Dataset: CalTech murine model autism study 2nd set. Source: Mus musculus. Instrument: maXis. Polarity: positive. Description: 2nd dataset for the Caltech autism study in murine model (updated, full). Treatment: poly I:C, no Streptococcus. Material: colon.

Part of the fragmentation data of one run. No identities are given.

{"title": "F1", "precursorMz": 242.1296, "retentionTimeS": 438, "peak_list": [[95.047,95],[136.059,70],[137.849,50],[149.071,91],[168.980,87],[171.015,91],[174.149,100],[177.058,124],[201.994,108],[210.084,158],[211.084,87],[230.015,120],[242.128,999]]}

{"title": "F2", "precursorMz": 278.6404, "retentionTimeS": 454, "peak_list": [[86.095,231],[92.988,238],[104.106,381],[109.099,197],[125.003,537],[125.059,183],[132.978,183],[144.021,183],[149.017,347],[162.947,279],[167.045,414],[184.073,591],[185.079,279],[207.983,333],[210.968,183],[217.129,183],[228.979,347],[240.101,999],[244.034,217],[246.157,211],[270.135,462],[274.122,217]]}

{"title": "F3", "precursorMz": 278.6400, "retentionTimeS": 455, "peak_list": [[76.040,169],[86.100,448],[104.111,246],[105.096,162],[112.992,162],[125.000,175],[131.000,422],[136.932,162],[139.030,214],[149.014,182],[172.957,169],[184.074,999],[197.056,156],[206.097,201],[212.835,234],[214.984,240],[216.981,182],[226.140,162],[228.979,363],[240.101,370],[243.142,214],[273.007,246]]}

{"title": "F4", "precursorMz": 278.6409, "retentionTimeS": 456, "peak_list": [[80.949,473],[86.097,421],[96.086,245],[105.073,508],[115.048,596],[118.921,385],[136.941,263],[137.086,438],[154.941,999],[184.068,841],[190.970,947],[198.979,648],[225.199,316],[231.986,280],[234.139,561],[240.097,578],[242.104,245],[244.023,368],[249.101,333],[253.972,491],[254.949,385],[265.205,316]]}

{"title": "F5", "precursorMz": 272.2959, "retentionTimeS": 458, "peak_list": [[99.118,29],[107.072,28],[113.133,21],[131.080,29],[136.936,37],[162.886,24],[163.974,20],[176.137,25],[193.017,37],[215.025,34],[220.111,23],[226.042,33],[227.127,28],[229.973,16],[242.147,19],[268.981,20],[270.199,43],[272.295,999]]}

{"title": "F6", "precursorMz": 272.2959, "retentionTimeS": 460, "peak_list": [[83.023,49],[135.118,31],[153.024,34],[168.980,37],[169.120,44],[173.028,24],[188.919,17],[192.965,20],[193.966,24],[217.198,25],[217.971,47],[226.016,35],[226.940,29],[227.040,24],[231.806,46],[254.004,30],[254.285,25],[255.284,36],[256.009,44],[261.027,40],[270.185,20],[272.294,999]]}

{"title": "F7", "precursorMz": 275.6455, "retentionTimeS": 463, "peak_list": [[81.071,508],[95.079,559],[107.064,440],[118.923,457],[121.109,678],[126.100,457],[152.960,609],[162.949,457],[169.054,423],[199.109,542],[211.973,423],[228.976,542],[229.092,525],[229.163,508],[237.224,474],[252.161,609],[254.023,660],[254.133,508],[256.001,999],[267.141,915],[270.809,474],[274.128,525]]}

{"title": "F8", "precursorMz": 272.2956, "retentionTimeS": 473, "peak_list": [[97.063,53],[118.923,73],[127.110,80],[136.935,295],[145.030,53],[148.956,70],[161.021,76],[161.134,110],[172.952,212],[175.137,37],[181.124,73],[190.962,66],[211.058,80],[212.109,86],[212.235,60],[219.215,103],[228.974,73],[234.158,73],[255.228,149],[263.832,46],[266.969,53],[272.295,999]]}

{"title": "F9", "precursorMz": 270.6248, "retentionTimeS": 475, "peak_list": [[92.059,133],[95.050,178],[101.070,222],[118.921,339],[119.050,194],[136.932,999],[140.898,128],[154.943,782],[165.990,139],[172.957,250],[174.949,117],[186.025,150],[190.963,405],[192.049,128],[192.846,150],[195.134,133],[198.971,122],[228.980,450],[229.026,117],[240.089,122],[246.990,144],[254.286,117]]}

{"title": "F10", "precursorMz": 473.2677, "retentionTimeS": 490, "peak_list": [[136.931,275],[145.998,92],[154.944,131],[172.951,82],[192.956,108],[210.973,126],[228.983,105],[308.947,237],[313.274,345],[314.282,111],[415.225,188],[431.190,85],[433.235,999],[434.245,217],[442.717,93],[442.743,121],[449.199,358],[450.200,118],[451.749,124],[452.241,110],[467.211,307],[473.261,577]]}

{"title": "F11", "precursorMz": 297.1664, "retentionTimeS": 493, "peak_list": [[95.087,479],[97.102,317],[104.108,378],[137.131,250],[154.948,250],[167.043,223],[174.030,223],[180.961,290],[184.068,628],[196.928,338],[214.943,837],[239.235,776],[240.101,290],[256.004,999],[258.042,351],[268.120,304],[270.923,243],[270.965,297],[274.018,635],[277.159,898],[279.029,290],[286.159,560]]}

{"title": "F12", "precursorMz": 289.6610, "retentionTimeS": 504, "peak_list": [[104.111,595],[105.116,305],[118.923,420],[125.002,877],[170.981,221],[172.952,236],[179.053,236],[184.071,999],[185.074,267],[214.944,206],[215.957,374],[218.058,214],[232.943,442],[240.097,984],[246.942,206],[247.118,275],[256.005,602],[265.249,221],[270.969,282],[277.259,252],[281.164,290],[288.141,297]]}

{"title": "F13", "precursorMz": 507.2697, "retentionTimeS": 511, "peak_list": [[104.107,61],[155.016,49],[173.026,23],[176.993,99],[184.073,476],[185.078,22],[195.003,241],[252.919,22],[270.279,28],[313.240,27],[313.274,218],[327.288,103],[336.301,21],[340.282,29],[365.304,47],[366.321,37],[415.225,27],[433.227,22],[489.257,23],[504.262,29],[504.765,46],[507.272,999]]}

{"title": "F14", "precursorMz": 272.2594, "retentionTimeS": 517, "peak_list": [[86.096,53],[104.111,49],[141.129,70],[154.916,53],[154.943,176],[165.028,49],[167.043,119],[172.948,55],[176.143,55],[179.121,53],[180.960,53],[181.024,47],[184.069,76],[216.976,70],[237.228,44],[244.263,396],[245.270,47],[246.991,57],[250.099,57],[252.140,49],[254.247,121],[272.263,999]]}

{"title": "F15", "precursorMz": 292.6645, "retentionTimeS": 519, "peak_list": [[81.073,268],[83.088,319],[125.000,360],[135.118,319],[147.119,278],[151.115,391],[167.030,330],[180.959,999],[184.075,814],[198.970,268],[240.098,989],[244.028,433],[246.156,330],[246.987,412],[260.182,268],[273.124,268],[274.138,402],[274.164,639],[277.214,814],[283.171,546],[284.099,505],[287.949,443]]}

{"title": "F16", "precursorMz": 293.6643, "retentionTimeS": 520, "peak_list": [[81.071,247],[83.048,89],[104.108,318],[112.994,86],[149.015,123],[158.039,89],[167.056,176],[172.104,102],[180.960,96],[184.075,999],[192.960,151],[198.970,133],[210.165,117],[210.968,136],[216.985,339],[228.977,244],[240.023,96],[240.097,240],[246.992,197],[273.000,139],[276.233,89],[277.216,136]]}

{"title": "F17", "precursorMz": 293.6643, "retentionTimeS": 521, "peak_list": [[81.071,369],[86.098,369],[107.083,221],[118.923,496],[131.006,268],[136.922,268],[149.014,516],[154.942,563],[184.073,999],[216.981,583],[228.986,295],[230.017,208],[231.087,215],[240.104,389],[246.999,282],[257.143,255],[264.126,449],[269.186,235],[274.158,208],[278.252,309],[285.101,275],[285.158,302]]}

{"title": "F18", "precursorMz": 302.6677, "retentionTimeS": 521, "peak_list": [[119.077,82],[124.997,73],[132.018,64],[143.082,88],[154.993,73],[177.161,62],[184.074,105],[225.762,100],[226.254,82],[228.943,67],[235.848,111],[240.099,149],[242.292,70],[244.265,64],[246.992,149],[258.113,82],[263.116,85],[280.136,79],[283.162,82],[283.245,67],[290.041,76],[301.140,999]]}

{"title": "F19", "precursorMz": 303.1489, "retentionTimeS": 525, "peak_list": [[88.039,585],[95.087,193],[96.000,298],[97.103,177],[118.916,254],[118.947,193],[136.932,739],[154.940,574],[172.957,568],[190.965,999],[192.957,210],[210.965,182],[213.976,260],[228.981,756],[229.950,188],[229.982,215],[240.106,292],[241.971,353],[246.990,613],[264.994,270],[279.149,248],[292.138,292]]}

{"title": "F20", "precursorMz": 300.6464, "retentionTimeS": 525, "peak_list": [[81.070,374],[88.042,539],[136.929,261],[144.153,252],[154.943,869],[160.948,235],[170.118,269],[172.955,860],[190.963,817],[195.971,252],[199.940,235],[210.974,626],[228.982,999],[231.997,295],[259.983,469],[266.261,304],[267.270,287],[267.789,295],[269.819,261],[270.153,495],[279.151,547],[281.147,330]]}

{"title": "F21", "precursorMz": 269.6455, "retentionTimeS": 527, "peak_list": [[95.085,280],[118.088,205],[172.955,355],[176.143,196],[184.110,205],[190.933,205],[190.966,196],[197.987,252],[198.131,187],[213.146,243],[214.917,196],[215.948,196],[220.954,215],[221.150,401],[224.118,187],[226.249,196],[228.982,177],[230.989,308],[242.198,205],[244.264,999],[254.248,850],[261.016,243]]}

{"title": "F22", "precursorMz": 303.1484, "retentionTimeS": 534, "peak_list": [[88.041,999],[106.050,168],[118.923,525],[125.002,197],[136.932,779],[154.943,713],[172.953,679],[184.074,306],[190.961,747],[192.956,229],[198.967,165],[228.979,560],[240.101,168],[246.991,481],[266.142,155],[279.150,187],[282.173,183],[290.159,210],[292.146,668],[299.676,183],[300.179,158],[301.143,360]]}

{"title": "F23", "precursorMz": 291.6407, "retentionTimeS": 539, "peak_list": [[88.038,999],[113.057,423],[123.115,384],[131.082,653],[135.117,461],[158.995,442],[166.064,384],[184.077,883],[190.932,423],[192.960,442],[198.966,538],[213.918,634],[228.960,615],[228.987,500],[240.103,711],[248.288,442],[258.004,538],[261.015,500],[279.995,596],[282.164,711],[283.136,634],[286.961,442]]}

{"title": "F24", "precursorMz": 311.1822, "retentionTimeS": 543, "peak_list": [[83.087,415],[85.098,327],[109.103,226],[136.929,364],[139.029,220],[173.024,214],[184.072,390],[196.929,641],[199.947,214],[214.939,295],[241.099,302],[256.005,622],[273.948,232],[274.049,251],[290.907,239],[291.173,999],[291.679,440],[299.674,534],[300.180,396],[308.160,346],[309.663,251],[311.186,226]]}

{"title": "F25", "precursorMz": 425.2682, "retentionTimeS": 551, "peak_list": [[113.000,212],[151.110,33],[169.028,822],[170.040,34],[191.208,33],[201.164,36],[275.155,31],[313.275,999],[314.279,143],[315.277,41],[407.257,393],[408.252,41],[409.251,35],[423.359,36]]}

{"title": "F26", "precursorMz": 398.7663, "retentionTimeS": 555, "peak_list": [[86.096,282],[119.017,148],[124.998,218],[163.017,226],[179.066,81],[184.072,256],[227.093,78],[260.123,81],[280.873,93],[295.194,218],[314.205,99],[319.194,139],[331.222,311],[337.206,999],[338.208,139],[339.218,267],[340.229,113],[355.215,200],[357.230,84],[378.003,110],[393.197,93],[398.765,328]]}

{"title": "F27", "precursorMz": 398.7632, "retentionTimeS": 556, "peak_list": [[86.098,103],[143.005,122],[183.072,126],[184.054,113],[184.074,151],[266.969,122],[319.191,122],[327.173,122],[331.217,470],[337.209,999],[338.215,216],[339.221,361],[340.226,129],[352.845,103],[355.215,287],[355.693,100],[356.209,116],[357.242,174],[362.665,113],[396.269,129],[396.423,122],[398.762,664]]}

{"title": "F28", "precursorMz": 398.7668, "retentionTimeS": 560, "peak_list": [[86.098,74],[124.998,69],[137.062,61],[184.070,76],[299.167,65],[311.192,78],[313.206,102],[319.195,96],[326.337,69],[331.222,59],[332.217,78],[337.205,999],[338.211,109],[339.227,245],[340.229,63],[349.236,57],[355.214,200],[356.225,61],[357.233,96],[364.254,59],[396.431,76],[398.766,480]]}

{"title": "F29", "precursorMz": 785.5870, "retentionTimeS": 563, "peak_list": [[125.003,44],[146.981,31],[184.074,999],[185.078,75],[599.498,32],[782.568,119],[783.563,43],[785.591,82]]}

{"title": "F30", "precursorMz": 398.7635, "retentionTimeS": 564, "peak_list": [[84.967,69],[97.104,60],[110.972,58],[132.978,72],[137.036,63],[163.016,130],[181.034,55],[308.282,62],[313.212,69],[321.207,88],[331.202,65],[331.223,67],[337.203,999],[338.213,83],[339.216,194],[340.239,51],[355.236,55],[356.220,70],[357.228,111],[379.775,62],[380.999,70],[398.765,465]]}

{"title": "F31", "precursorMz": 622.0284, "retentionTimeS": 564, "peak_list": [[121.028,49],[136.934,77],[182.953,47],[184.076,94],[237.037,44],[245.935,117],[269.934,82],[274.943,48],[287.962,59],[290.935,41],[322.280,95],[331.955,69],[351.957,52],[392.181,47],[393.968,121],[478.327,43],[505.249,44],[539.995,56],[619.395,68],[619.436,57],[620.451,47],[622.032,999]]}

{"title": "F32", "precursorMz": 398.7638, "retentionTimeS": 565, "peak_list": [[86.097,155],[98.104,71],[175.961,80],[240.094,71],[258.045,71],[271.057,104],[295.200,99],[313.206,189],[319.195,78],[331.216,186],[337.206,999],[338.169,115],[338.210,146],[339.224,226],[355.214,132],[356.215,148],[357.233,170],[372.780,87],[380.258,94],[388.260,90],[396.743,82],[398.762,429]]}

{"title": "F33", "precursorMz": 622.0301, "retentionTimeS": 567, "peak_list": [[144.065,52],[183.213,48],[184.075,163],[191.926,45],[203.965,55],[204.977,89],[212.923,45],[265.945,45],[309.937,52],[325.886,48],[336.948,52],[341.310,48],[413.978,51],[455.992,89],[475.997,69],[488.230,51],[540.013,63],[569.265,55],[619.352,58],[619.414,76],[620.402,113],[622.030,999]]}

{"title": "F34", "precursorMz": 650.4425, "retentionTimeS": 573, "peak_list": [[184.075,999],[185.077,75],[318.151,32],[650.438,572]]}

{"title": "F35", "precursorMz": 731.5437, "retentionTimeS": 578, "peak_list": [[125.001,31],[184.075,572],[337.205,33],[374.262,73],[374.759,38],[377.266,999],[378.270,194],[551.399,58]]}

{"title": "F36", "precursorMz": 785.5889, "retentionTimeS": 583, "peak_list": [[125.002,38],[146.981,61],[184.074,999],[185.078,39],[723.490,32],[781.554,31],[782.568,139],[783.563,70],[785.585,81]]}

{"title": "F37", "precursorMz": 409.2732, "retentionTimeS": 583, "peak_list": [[81.072,97],[83.087,39],[109.103,32],[113.001,273],[169.027,999],[169.197,38],[170.031,73],[184.073,43],[297.283,132],[297.311,39],[337.173,42],[337.206,48],[362.254,35],[371.274,54],[409.270,183]]}

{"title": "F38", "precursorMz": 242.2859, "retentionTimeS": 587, "peak_list": [[117.074,111],[222.122,228],[242.283,999]]}

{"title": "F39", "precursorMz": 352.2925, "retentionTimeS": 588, "peak_list": [[86.097,63],[117.073,38],[125.002,83],[184.075,999],[185.080,54],[239.233,34],[256.271,44],[262.320,31],[264.213,49],[264.239,40],[264.270,598],[265.273,75],[313.301,33],[331.296,36],[332.317,39],[343.288,200],[343.783,52]]}

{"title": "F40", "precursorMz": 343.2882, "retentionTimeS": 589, "peak_list": [[84.091,76],[86.098,121],[175.115,76],[184.073,999],[206.834,82],[209.190,37],[215.051,71],[251.243,58],[264.269,609],[265.274,119],[294.236,55],[296.299,47],[327.203,45],[341.224,69],[341.267,92],[341.302,95]]}

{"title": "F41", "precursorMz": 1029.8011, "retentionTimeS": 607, "peak_list": [[146.982,48],[542.491,294],[543.496,85],[666.484,232],[667.488,111],[722.550,64],[723.068,38],[723.552,58],[725.560,999],[726.563,402],[727.568,73]]}

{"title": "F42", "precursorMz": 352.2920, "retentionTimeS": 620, "peak_list": [[125.001,89],[184.074,999],[185.077,51],[239.238,48],[256.260,33],[264.269,500],[265.276,96],[343.288,180],[343.789,59],[344.287,51]]}

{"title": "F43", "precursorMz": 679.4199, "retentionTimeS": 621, "peak_list": [[184.074,155],[185.077,23],[219.177,31],[264.056,9],[323.172,9],[348.192,13],[375.734,10],[380.275,16],[380.773,13],[388.200,9],[403.228,9],[407.757,10],[495.402,15],[536.904,16],[545.331,9],[547.313,15],[661.691,11],[676.915,14],[677.193,14],[677.398,70],[677.470,13],[679.418,999]]}

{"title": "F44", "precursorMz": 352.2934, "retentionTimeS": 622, "peak_list": [[86.098,68],[125.001,105],[184.074,999],[239.244,39],[256.269,34],[264.269,525],[265.272,50],[343.289,185],[343.783,42],[350.300,51]]}

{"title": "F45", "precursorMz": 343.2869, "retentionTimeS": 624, "peak_list": [[83.086,36],[85.098,50],[86.090,30],[125.000,130],[184.074,999],[185.071,52],[239.235,43],[253.070,31],[256.272,31],[264.272,562],[265.272,89],[341.305,150],[343.291,56]]}

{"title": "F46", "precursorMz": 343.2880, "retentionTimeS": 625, "peak_list": [[83.086,61],[107.077,47],[125.000,61],[163.069,50],[166.059,61],[178.926,104],[184.074,999],[184.796,45],[185.080,52],[186.242,50],[192.187,59],[239.236,42],[264.269,813],[265.268,135],[341.112,50],[341.231,90],[341.265,130],[341.308,378],[343.293,550]]}

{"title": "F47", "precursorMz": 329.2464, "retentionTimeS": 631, "peak_list": [[83.087,86],[91.056,92],[107.085,102],[119.084,86],[120.091,83],[131.083,80],[133.108,92],[134.108,92],[135.117,95],[187.111,86],[189.109,89],[195.132,137],[217.193,89],[225.166,70],[245.113,80],[249.182,83],[272.869,111],[285.226,83],[306.897,70],[313.255,124],[327.101,70],[329.244,999]]}

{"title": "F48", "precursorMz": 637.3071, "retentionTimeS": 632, "peak_list": [[162.136,42],[170.953,50],[239.054,60],[241.078,42],[243.155,63],[251.059,42],[260.996,41],[337.024,364],[345.280,50],[360.257,42],[393.087,75],[401.357,56],[478.769,60],[525.182,245],[526.187,71],[564.997,45],[581.246,608],[582.249,264],[634.447,56],[635.366,50],[635.425,48],[637.307,999]]}

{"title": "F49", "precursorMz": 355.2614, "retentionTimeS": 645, "peak_list": [[75.027,66],[95.032,44],[125.001,58],[136.122,58],[149.093,60],[184.074,125],[206.199,58],[230.141,52],[309.225,28],[311.194,38],[319.229,40],[329.309,77],[331.219,28],[331.271,56],[331.302,137],[332.305,64],[341.231,50],[344.791,26],[349.316,34],[350.168,56],[350.312,46],[355.260,999]]}

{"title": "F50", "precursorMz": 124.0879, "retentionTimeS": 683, "peak_list": [[83.060,97],[101.949,83],[115.965,256],[124.088,999]]}

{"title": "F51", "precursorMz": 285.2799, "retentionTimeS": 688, "peak_list": [[79.876,46],[81.071,109],[85.104,103],[89.061,66],[97.106,61],[107.085,46],[111.079,70],[153.127,116],[164.975,35],[167.142,55],[177.165,39],[182.160,46],[210.193,48],[215.201,52],[220.868,52],[222.869,57],[233.074,66],[238.879,39],[240.877,42],[241.132,46],[261.893,122],[285.282,999]]}

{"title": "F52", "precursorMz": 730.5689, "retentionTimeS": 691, "peak_list": [[125.001,43],[184.074,999],[185.077,77],[339.291,73],[668.497,33],[727.565,71],[728.502,126],[729.003,142]]}

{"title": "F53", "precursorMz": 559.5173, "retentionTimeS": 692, "peak_list": [[140.068,14],[184.073,25],[238.259,19],[243.106,19],[269.258,13],[273.146,14],[297.284,14],[310.308,23],[318.302,17],[332.310,15],[339.223,13],[371.222,14],[402.664,22],[403.263,13],[465.735,15],[492.089,20],[498.176,16],[502.319,13],[515.312,14],[556.533,14],[557.881,13],[559.519,999]]}

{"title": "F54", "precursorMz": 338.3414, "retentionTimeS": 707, "peak_list": [[95.084,77],[105.034,87],[121.101,63],[139.146,73],[181.197,110],[184.075,266],[185.175,83],[193.815,57],[211.035,70],[212.211,77],[213.165,70],[245.054,67],[254.282,93],[264.276,77],[265.281,130],[268.273,156],[274.984,97],[285.296,63],[295.910,70],[325.251,67],[329.276,103],[338.343,999]]}

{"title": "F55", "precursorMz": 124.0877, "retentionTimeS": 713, "peak_list": [[115.966,95],[124.088,999]]}

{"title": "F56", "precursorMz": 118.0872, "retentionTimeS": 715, "peak_list": [[116.972,126],[117.962,136],[117.983,48],[118.086,999],[118.126,65]]}

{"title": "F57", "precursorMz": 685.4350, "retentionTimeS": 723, "peak_list": [[87.042,52],[179.042,16],[184.072,37],[204.154,19],[229.144,16],[310.321,18],[341.194,16],[383.141,18],[384.148,23],[395.266,16],[439.187,17],[441.204,25],[475.298,23],[494.339,17],[552.333,17],[553.338,32],[598.473,16],[608.401,19],[665.450,24],[672.545,13],[682.638,16],[685.439,999]]}

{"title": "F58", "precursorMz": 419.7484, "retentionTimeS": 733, "peak_list": [[86.098,564],[95.088,176],[124.998,212],[127.151,162],[140.988,216],[142.983,295],[153.991,259],[163.016,374],[179.012,194],[181.024,323],[182.998,180],[184.073,999],[193.023,172],[201.006,165],[203.019,183],[211.025,381],[229.035,212],[235.106,190],[344.686,205],[361.167,740],[363.160,223],[419.747,180]]}

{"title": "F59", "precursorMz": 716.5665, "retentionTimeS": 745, "peak_list": [[125.001,73],[184.075,999],[185.081,87],[252.270,168],[253.271,32],[264.269,919],[265.275,153],[272.254,36],[282.280,107],[283.286,32],[506.493,74],[518.493,144],[519.503,68],[536.507,298],[537.507,146],[698.558,387],[699.563,157],[700.565,45],[716.575,69]]}

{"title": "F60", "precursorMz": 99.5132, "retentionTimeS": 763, "peak_list": [[97.011,999],[98.008,340]]}
